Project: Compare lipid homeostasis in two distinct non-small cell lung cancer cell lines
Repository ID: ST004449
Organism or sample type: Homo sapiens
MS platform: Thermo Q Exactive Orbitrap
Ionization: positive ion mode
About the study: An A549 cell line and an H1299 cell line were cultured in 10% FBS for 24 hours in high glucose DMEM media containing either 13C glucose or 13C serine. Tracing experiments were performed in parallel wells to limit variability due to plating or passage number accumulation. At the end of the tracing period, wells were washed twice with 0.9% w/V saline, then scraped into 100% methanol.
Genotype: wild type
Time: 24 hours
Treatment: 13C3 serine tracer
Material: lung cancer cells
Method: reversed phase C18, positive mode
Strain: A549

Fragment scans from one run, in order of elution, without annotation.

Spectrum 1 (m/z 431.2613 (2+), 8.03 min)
356.3537  9 | 312.2976  65 | 311.2950  13 | 286.6579  7 | 239.5291  7 | 223.8451  7 | 215.7300  10 | 208.9536  10 | 121.6834  7 | 98.9840  100 | 91.3027  6 | 88.9411  6 | 81.8746  7 | 74.9997  12 | 70.7840  7 | 56.1331  6 | 51.4689  6 | 51.2802  6

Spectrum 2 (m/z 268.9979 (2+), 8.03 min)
186.9953  8 | 104.9921  100 | 62.9817  5

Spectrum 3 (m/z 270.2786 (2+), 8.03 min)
270.2786  100 | 247.8110  3 | 204.5983  3 | 196.2881  4 | 158.1538  43 | 126.5204  3 | 105.9952  5 | 104.9922  10 | 97.5160  3 | 71.0854  26 | 57.0701  23

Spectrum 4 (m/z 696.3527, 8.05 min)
597.5822  4 | 250.3624  3 | 185.4534  3 | 144.2617  3 | 91.9915  4 | 60.0558  100

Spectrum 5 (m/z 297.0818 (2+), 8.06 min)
299.0610  100 | 283.0298  20 | 281.0502  10 | 266.9984  4

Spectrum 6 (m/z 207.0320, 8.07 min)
133.1014  48 | 109.1012  57 | 102.9128  50 | 60.0556  100

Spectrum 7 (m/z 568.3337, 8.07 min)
465.2338  100 | 341.3077  4 | 215.0562  4 | 198.9734  4 | 164.0809  4

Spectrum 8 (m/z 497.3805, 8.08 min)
497.3766  45 | 494.2778  44 | 453.2765  49 | 304.9169  41 | 272.9674  44 | 168.8757  49 | 164.9210  44 | 128.9319  43 | 106.8559  45 | 104.1072  100 | 97.8578  45 | 54.8978  34 | 51.9071  31

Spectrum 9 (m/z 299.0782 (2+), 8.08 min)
301.0584  100 | 285.0272  18 | 283.0480  9 | 73.0467  3

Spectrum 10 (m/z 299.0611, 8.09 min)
299.0614  26 | 285.0276  100 | 283.0478  58 | 268.9955  14 | 267.0166  9 | 91.9978  7 | 91.0571  14 | 73.0467  10 | 54.9680  5

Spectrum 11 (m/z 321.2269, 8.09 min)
185.8048  66 | 104.9924  100 | 98.9844  76 | 80.9476  64

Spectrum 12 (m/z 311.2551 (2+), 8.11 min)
325.3287  36 | 311.2586  37 | 296.1853  30 | 258.0354  30 | 242.8577  30 | 216.3510  33 | 179.3030  29 | 161.0958  100 | 146.7656  30 | 135.0436  64 | 121.1014  34 | 109.1011  45 | 106.3897  28 | 95.0856  45 | 78.3797  27 | 57.0703  25

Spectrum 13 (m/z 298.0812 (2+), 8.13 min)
300.0616  100 | 284.0302  19 | 282.0513  9 | 267.9988  3

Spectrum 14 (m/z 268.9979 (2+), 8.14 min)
186.9949  8 | 104.9921  100 | 62.9818  5

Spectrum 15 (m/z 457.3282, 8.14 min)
457.3283  100 | 363.9227  5 | 304.2709  4 | 239.1123  5 | 171.0134  49 | 155.0190  7 | 153.0030  14 | 98.9427  4

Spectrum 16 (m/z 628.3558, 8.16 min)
487.2765  87 | 465.2339  50 | 418.1498  18 | 316.9768  18 | 146.9822  27 | 104.1070  100 | 68.0623  16 | 68.0585  17 | 50.0231  13

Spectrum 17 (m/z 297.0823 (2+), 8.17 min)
299.0610  100 | 283.0298  19 | 281.0501  9 | 266.9984  3

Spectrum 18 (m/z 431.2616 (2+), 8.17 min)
407.7485  7 | 312.2984  21 | 227.1016  7 | 208.9528  12 | 181.4325  6 | 174.3640  7 | 140.4466  7 | 98.9840  100 | 88.9751  6 | 77.5363  7 | 74.9995  9 | 69.0334  6

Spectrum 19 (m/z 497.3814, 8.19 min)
497.3801  100 | 415.2791  86 | 326.8567  63 | 310.0078  61 | 246.1129  64 | 197.7904  56

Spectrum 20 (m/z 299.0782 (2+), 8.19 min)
301.0587  100 | 285.0277  19 | 283.0481  10 | 268.9953  3 | 267.0167  3

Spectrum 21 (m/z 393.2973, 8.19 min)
393.2973  100 | 126.9219  10 | 124.8645  11 | 121.1501  11 | 80.8846  12 | 78.0509  10 | 64.9775  19 | 53.9449  10

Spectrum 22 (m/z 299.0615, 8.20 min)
299.0622  23 | 285.0277  100 | 283.0492  49 | 268.9954  16 | 267.0169  9 | 227.0403  10 | 95.0293  5 | 91.0572  10 | 73.0467  7

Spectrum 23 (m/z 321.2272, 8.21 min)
191.0488  55 | 187.8341  55 | 98.9842  100 | 80.9478  64 | 52.9861  48

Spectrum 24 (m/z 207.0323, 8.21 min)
207.0327  100 | 109.1013  69 | 81.0696  54 | 67.9729  44 | 60.0556  79

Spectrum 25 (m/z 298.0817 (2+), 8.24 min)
300.0616  100 | 284.0302  17 | 282.0509  9 | 267.9992  3

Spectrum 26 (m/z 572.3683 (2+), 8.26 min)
551.1686  11 | 513.2936  100 | 483.3531  11 | 406.7278  11 | 383.3144  37 | 155.1429  17 | 146.9816  24 | 104.1068  89 | 99.6358  10 | 91.1594  10 | 86.0962  12 | 82.1939  8 | 74.6744  7 | 73.4377  9 | 71.0854  14 | 67.9460  9 | 63.1990  7 | 57.0700  13 | 53.7090  7 | 53.4494  8 | 50.8302  8

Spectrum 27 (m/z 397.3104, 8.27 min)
397.3117  100 | 379.3126  81 | 91.9973  22 | 69.0446  21 | 57.0699  19

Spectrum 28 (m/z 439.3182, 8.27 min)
439.3153  100 | 421.3083  11 | 356.0793  10 | 315.9945  9 | 268.3330  9 | 227.8519  11 | 226.7899  8 | 96.1354  8

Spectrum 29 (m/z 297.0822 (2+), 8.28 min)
299.0610  100 | 283.0298  19 | 281.0502  9 | 266.9985  3

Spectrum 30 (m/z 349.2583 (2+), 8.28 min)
149.0230  100 | 85.1010  28 | 57.0700  42
